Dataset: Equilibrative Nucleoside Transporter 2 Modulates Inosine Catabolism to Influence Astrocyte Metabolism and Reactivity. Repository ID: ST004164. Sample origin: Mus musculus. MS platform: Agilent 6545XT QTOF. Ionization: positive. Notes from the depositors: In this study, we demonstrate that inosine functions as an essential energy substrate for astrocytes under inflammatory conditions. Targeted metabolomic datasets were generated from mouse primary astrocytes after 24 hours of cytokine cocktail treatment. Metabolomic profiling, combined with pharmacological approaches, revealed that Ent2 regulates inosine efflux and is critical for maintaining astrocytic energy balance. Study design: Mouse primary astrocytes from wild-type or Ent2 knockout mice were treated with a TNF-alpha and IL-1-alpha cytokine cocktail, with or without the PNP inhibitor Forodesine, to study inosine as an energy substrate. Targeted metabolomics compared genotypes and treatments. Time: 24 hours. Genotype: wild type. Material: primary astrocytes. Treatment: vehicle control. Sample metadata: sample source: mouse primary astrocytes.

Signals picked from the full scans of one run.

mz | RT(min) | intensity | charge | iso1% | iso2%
111.080 | 9.56 | 5.3e2 | - | - | -
142.142 | 9.59 | 3.6e2 | - | - | -
130.159 | 9.62 | 4.3e2 | - | - | -
165.054 | 9.62 | 3.9e2 | - | - | -
140.126 | 9.64 | 3.6e2 | - | - | -
127.074 | 9.65 | 3.1e2 | - | - | -
128.070 | 9.66 | 3.3e2 | - | - | -
288.087 | 9.68 | 3.0e2 | - | - | -
155.070 | 9.68 | 3.4e2 | - | - | -
421.328 | 9.68 | 3.4e2 | - | - | -
413.264 | 9.69 | 2.9e2 | - | - | -
425.362 | 9.69 | 2.4e2 | - | - | -
128.126 | 9.70 | 3.7e2 | - | - | -
203.222 | 9.71 | 3.9e2 | - | - | -
183.101 | 9.72 | 2.7e2 | - | - | -
138.951 | 9.73 | 3.0e2 | - | - | -
182.081 | 9.74 | 2.8e2 | - | - | -
82.914 | 9.75 | 5.3e2 | - | - | -
155.069 | 9.78 | 3.1e2 | - | - | -
130.141 | 9.79 | 2.9e2 | - | - | -
108.080 | 9.79 | 2.8e2 | - | - | -
81.913 | 9.80 | 5.6e2 | - | - | -
79.054 | 9.82 | 3.7e2 | - | - | -
116.071 | 9.82 | 3.2e2 | - | - | -
156.961 | 9.85 | 4.5e2 | - | - | -
359.123 | 9.86 | 6.4e2 | - | - | -
430.160 | 9.86 | 3.6e2 | - | - | -
182.081 | 9.88 | 2.8e2 | - | - | -
139.075 | 9.89 | 3.8e2 | - | - | -
100.075 | 9.89 | 3.1e2 | - | - | -
138.951 | 9.91 | 3.1e2 | - | - | -
137.097 | 9.93 | 3.4e2 | - | - | -
130.142 | 9.93 | 3.0e2 | - | - | -
79.054 | 9.93 | 3.0e2 | - | - | -
107.086 | 9.94 | 3.5e2 | - | - | -
128.070 | 9.94 | 2.9e2 | - | - | -
176.091 | 9.96 | 2.8e2 | - | - | -
127.074 | 9.97 | 4.3e2 | - | - | -
153.091 | 9.97 | 4.1e2 | - | - | -
223.044 | 9.97 | 3.0e2 | - | - | -
125.071 | 9.97 | 2.7e2 | - | - | -
205.035 | 9.98 | 4.4e2 | - | - | -
183.101 | 9.98 | 3.2e2 | - | - | -
180.998 | 10.00 | 5.1e2 | - | - | -
156.139 | 10.00 | 2.6e2 | - | - | -
375.097 | 10.02 | 3.3e2 | - | - | -
142.142 | 10.02 | 3.2e2 | - | - | -
79.054 | 10.03 | 3.3e2 | - | - | -
153.091 | 10.04 | 3.6e2 | - | - | -
140.126 | 10.04 | 3.1e2 | - | - | -
139.075 | 10.06 | 3.7e2 | - | - | -
125.071 | 10.08 | 3.0e2 | - | - | -
155.069 | 10.08 | 4.0e2 | - | - | -
152.070 | 10.08 | 2.4e2 | - | - | -
128.126 | 10.10 | 3.5e2 | - | - | -
111.044 | 10.13 | 3.2e2 | - | - | -
250.986 | 10.13 | 3.2e2 | - | - | -
137.096 | 10.13 | 3.3e2 | - | - | -
165.054 | 10.13 | 3.2e2 | - | - | -
130.141 | 10.15 | 3.3e2 | - | - | -
128.070 | 10.15 | 3.3e2 | - | - | -
413.264 | 10.15 | 3.2e2 | - | - | -
281.048 | 10.16 | 7.4e2 | - | - | -
55.054 | 10.16 | 4.3e2 | - | - | -
130.159 | 10.17 | 4.1e2 | - | - | -
375.097 | 10.17 | 3.6e2 | - | - | -
142.142 | 10.18 | 2.8e2 | - | - | -
320.872 | 10.19 | 2.6e2 | - | - | -
107.086 | 10.23 | 3.9e2 | - | - | -
100.076 | 10.23 | 3.0e2 | - | - | -
196.168 | 10.27 | 2.3e2 | - | - | -
122.096 | 10.30 | 3.4e2 | - | - | -
111.080 | 10.32 | 4.2e2 | - | - | -
78.984 | 10.33 | 1.1e3 | - | - | -
140.126 | 10.33 | 3.2e2 | - | - | -
244.221 | 10.33 | 3.1e2 | - | - | -
79.054 | 10.35 | 3.7e2 | - | - | -
152.070 | 10.36 | 2.7e2 | - | - | -
127.074 | 10.38 | 4.5e2 | - | - | -
413.264 | 10.38 | 3.2e2 | - | - | -
136.062 | 10.40 | 3.3e2 | - | - | -
122.096 | 10.41 | 3.3e2 | - | - | -
288.087 | 10.41 | 3.2e2 | - | - | -
183.102 | 10.42 | 2.9e2 | - | - | -
375.097 | 10.44 | 2.8e2 | - | - | -
330.231 | 10.44 | 2.7e2 | - | - | -
111.044 | 10.45 | 2.7e2 | - | - | -
116.071 | 10.48 | 2.5e2 | - | - | -
223.044 | 10.49 | 2.6e2 | - | - | -
413.264 | 10.50 | 2.6e2 | - | - | -
77.038 | 10.51 | 6.2e2 | - | - | -
100.075 | 10.51 | 3.1e2 | - | - | -
130.141 | 10.51 | 2.8e2 | - | - | -
130.159 | 10.52 | 4.1e2 | - | - | -
184.073 | 10.53 | 3.9e2 | - | - | -
111.080 | 10.57 | 5.1e2 | - | - | -
140.126 | 10.57 | 3.0e2 | - | - | -
107.086 | 10.59 | 3.2e2 | - | - | -
183.102 | 10.60 | 3.1e2 | - | - | -
100.075 | 10.60 | 2.7e2 | - | - | -
